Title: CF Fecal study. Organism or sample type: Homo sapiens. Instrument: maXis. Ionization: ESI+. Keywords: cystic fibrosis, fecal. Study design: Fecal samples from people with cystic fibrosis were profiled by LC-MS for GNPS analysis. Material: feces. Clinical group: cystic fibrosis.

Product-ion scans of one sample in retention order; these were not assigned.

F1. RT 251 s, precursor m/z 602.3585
# mass | Rel. Int. %
102.0678 | 20
117.0910 | 7
124.0803 | 22
133.0858 | 100
134.0874 | 7
142.0880 | 7
144.0755 | 10
146.0938 | 8
155.0979 | 20
168.1068 | 7
177.1117 | 97
178.1169 | 11
190.1168 | 6
199.1261 | 33
221.1368 | 65
243.1508 | 41
265.1645 | 66
274.1707 | 8
283.1739 | 14
287.1782 | 10
309.1911 | 27
327.2040 | 9
353.2175 | 13
397.2436 | 6
441.2699 | 9
459.2776 | 7
485.2922 | 9
529.3207 | 7
582.3569 | 6
590.8723 | 10
593.3398 | 15
593.8404 | 8
599.3907 | 15
599.8755 | 10
600.3854 | 17
602.3584 | 17

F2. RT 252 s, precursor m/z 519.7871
# mass | Rel. Int. %
99.0428 | 10
102.0662 | 12
124.0802 | 14
127.0376 | 8
133.0848 | 88
145.0497 | 89
146.0537 | 13
146.0915 | 17
155.0986 | 44
161.0770 | 11
164.1018 | 12
168.1076 | 21
175.0996 | 11
177.1111 | 100
188.1008 | 17
189.0779 | 8
199.1245 | 70
210.1162 | 13
221.1387 | 54
233.1010 | 14
239.1471 | 9
243.1517 | 50
254.1421 | 13
265.1610 | 33
277.1263 | 17
301.6716 | 9
320.1817 | 12
327.2032 | 12
337.6800 | 8
403.2281 | 8
461.7626 | 13
483.2863 | 10
485.3229 | 9
511.7736 | 10
517.3120 | 21
519.7858 | 14

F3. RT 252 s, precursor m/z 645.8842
# mass | Rel. Int. %
102.0672 | 12
117.0902 | 5
122.0627 | 6
124.0813 | 8
131.0685 | 4
133.0855 | 79
134.0883 | 4
144.0777 | 27
146.0940 | 8
155.0981 | 9
166.0892 | 12
175.0957 | 5
177.1116 | 51
178.1141 | 8
199.1246 | 8
210.1147 | 6
221.1387 | 13
232.1274 | 6
254.1427 | 4
265.1638 | 8
295.6898 | 5
615.3635 | 4
626.3756 | 4
634.8922 | 21
635.3939 | 29
635.8926 | 14
637.3681 | 22
637.8713 | 9
638.3742 | 7
643.4061 | 60
643.9075 | 55
645.8836 | 100

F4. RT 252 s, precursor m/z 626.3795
# mass | Rel. Int. %
102.0681 | 13
111.0736 | 6
117.0907 | 8
124.0797 | 13
131.0681 | 17
133.0856 | 100
155.0982 | 36
168.1049 | 7
175.1009 | 10
177.1130 | 68
188.0971 | 6
199.1249 | 22
210.1171 | 7
219.1224 | 11
221.1375 | 68
222.1427 | 6
243.1512 | 52
244.1544 | 7
265.1639 | 34
283.1729 | 9
287.1778 | 11
309.1925 | 16
327.1983 | 7
353.2152 | 8
377.1450 | 6
379.1610 | 8
397.2455 | 12
415.2523 | 6
441.2654 | 10
615.3576 | 9
616.3626 | 6
623.3345 | 8
623.8680 | 38
624.0264 | 8
624.3693 | 22
624.8742 | 12

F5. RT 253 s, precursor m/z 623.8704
# mass | Rel. Int. %
102.0663 | 17
117.0947 | 7
124.0809 | 8
131.0679 | 9
133.0855 | 67
134.0867 | 5
136.0775 | 6
144.0759 | 7
155.0975 | 18
164.1020 | 7
175.0965 | 5
177.1115 | 50
178.1139 | 12
199.1241 | 21
219.1222 | 10
221.1378 | 46
222.1414 | 5
243.1514 | 30
265.1620 | 27
283.1790 | 7
287.1746 | 11
309.1894 | 17
331.2059 | 7
353.2189 | 13
377.1472 | 6
397.2428 | 9
540.0037 | 6
604.3610 | 5
612.8820 | 12
613.3848 | 21
615.3580 | 14
615.8542 | 7
621.3923 | 18
621.8988 | 18
622.0291 | 100
623.8724 | 26

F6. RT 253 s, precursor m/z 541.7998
# mass | Rel. Int. %
102.0671 | 16
117.0888 | 8
124.0800 | 9
133.0850 | 53
134.0883 | 7
135.0961 | 7
145.0496 | 100
146.0936 | 15
155.0978 | 21
159.1128 | 8
166.0895 | 8
168.1087 | 6
177.1116 | 61
190.1203 | 7
199.1244 | 48
212.1325 | 8
219.1222 | 8
221.1377 | 53
223.1492 | 8
232.1278 | 11
233.1016 | 9
243.1495 | 49
265.1638 | 23
276.1574 | 11
277.1289 | 9
287.1777 | 11
295.6924 | 6
309.1925 | 8
342.1996 | 7
371.2238 | 7
521.8049 | 8
524.2797 | 8
533.2872 | 11
539.3237 | 15
539.8241 | 7
541.7950 | 13

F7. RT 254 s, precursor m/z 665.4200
# mass | Rel. Int. %
102.0680 | 10
113.0585 | 4
124.0813 | 19
131.0690 | 8
133.0854 | 100
134.0895 | 5
144.0761 | 18
146.0931 | 11
155.0996 | 19
166.0895 | 11
175.0939 | 10
177.1119 | 59
178.1144 | 5
188.1031 | 7
199.1230 | 8
210.1167 | 5
221.1368 | 12
232.1301 | 6
239.1463 | 5
265.1610 | 7
276.1594 | 5
283.1724 | 5
318.1996 | 6
339.7150 | 5
375.1952 | 4
417.2017 | 11
656.9048 | 22
657.4074 | 12
658.4197 | 4
659.3812 | 11
659.8835 | 9
663.3255 | 5
665.4188 | 67

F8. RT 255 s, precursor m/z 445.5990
# mass | Rel. Int. %
102.0687 | 18
117.0903 | 5
124.0796 | 28
131.0676 | 6
133.0854 | 90
133.1069 | 8
142.0942 | 6
144.0750 | 10
146.0923 | 29
147.0943 | 5
155.0980 | 61
159.0982 | 6
166.0900 | 7
168.1072 | 9
177.1113 | 100
178.1151 | 13
179.1182 | 5
188.1051 | 10
193.1177 | 6
199.1242 | 15
210.1114 | 7
219.1205 | 12
221.1382 | 33
232.1274 | 6
243.1516 | 11
251.1368 | 5
254.1380 | 5
265.1634 | 5
284.1701 | 5
309.1920 | 5
324.1422 | 7
393.2139 | 5
404.2029 | 7
427.2207 | 8
429.2889 | 5
443.2742 | 5

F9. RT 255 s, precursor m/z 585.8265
# mass | Rel. Int. %
99.0450 | 16
102.0678 | 21
124.0806 | 16
131.0692 | 14
133.0848 | 76
144.0769 | 13
145.0497 | 100
146.0498 | 12
166.0883 | 14
171.0597 | 11
175.0956 | 13
177.1118 | 42
199.1263 | 33
210.1212 | 13
221.1384 | 45
222.1386 | 14
233.1000 | 29
243.1184 | 11
243.1511 | 58
254.1443 | 10
276.1576 | 22
277.1265 | 11
283.1748 | 14
295.6915 | 13
348.1816 | 10
353.2130 | 12
403.2206 | 11
437.2285 | 11
441.2603 | 11
527.8093 | 12
565.8289 | 15
574.8299 | 11
577.3130 | 23
583.3475 | 30
583.8466 | 40
585.8236 | 75

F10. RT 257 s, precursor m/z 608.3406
# mass | Rel. Int. %
99.0426 | 8
124.0814 | 16
133.0842 | 53
144.0746 | 10
145.0488 | 100
146.0521 | 13
146.0932 | 9
155.0993 | 18
173.1263 | 12
177.1119 | 60
178.1182 | 12
199.1262 | 31
221.1358 | 46
233.1021 | 12
243.1490 | 28
245.1118 | 9
254.1404 | 9
265.1655 | 36
276.1601 | 9
277.1260 | 11
287.1764 | 15
309.1903 | 22
321.1523 | 8
333.0593 | 11
381.2078 | 8
397.2402 | 9
409.1994 | 9
549.3187 | 8
560.3375 | 11
560.8528 | 12
587.8374 | 14
596.8405 | 8
605.3565 | 33
605.8628 | 30
606.3664 | 8
608.3366 | 28

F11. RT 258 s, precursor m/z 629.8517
# mass | Rel. Int. %
102.0669 | 7
111.0708 | 8
124.0798 | 11
133.0857 | 68
134.0898 | 7
144.0738 | 8
145.0487 | 100
146.0508 | 14
146.0928 | 13
155.0988 | 7
166.0875 | 11
177.1111 | 34
189.0771 | 18
212.1369 | 8
221.1359 | 23
233.1005 | 25
243.1506 | 13
254.1375 | 9
265.1634 | 17
277.1270 | 10
283.1722 | 12
287.1786 | 14
293.1589 | 7
353.2140 | 8
397.2387 | 7
568.8558 | 12
569.3569 | 11
571.3344 | 8
615.3658 | 7
618.8597 | 7
619.3589 | 12
619.8540 | 6
623.3501 | 7
627.3741 | 20
627.8784 | 22
629.8520 | 47

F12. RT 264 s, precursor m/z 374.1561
# mass | Rel. Int. %
215.0256 | 6
230.0489 | 22
231.0571 | 34
232.0594 | 5
243.0580 | 50
244.0601 | 12
253.0841 | 4
272.0837 | 15
295.0952 | 6
300.0775 | 5
356.1430 | 100
357.1443 | 28
374.1543 | 99
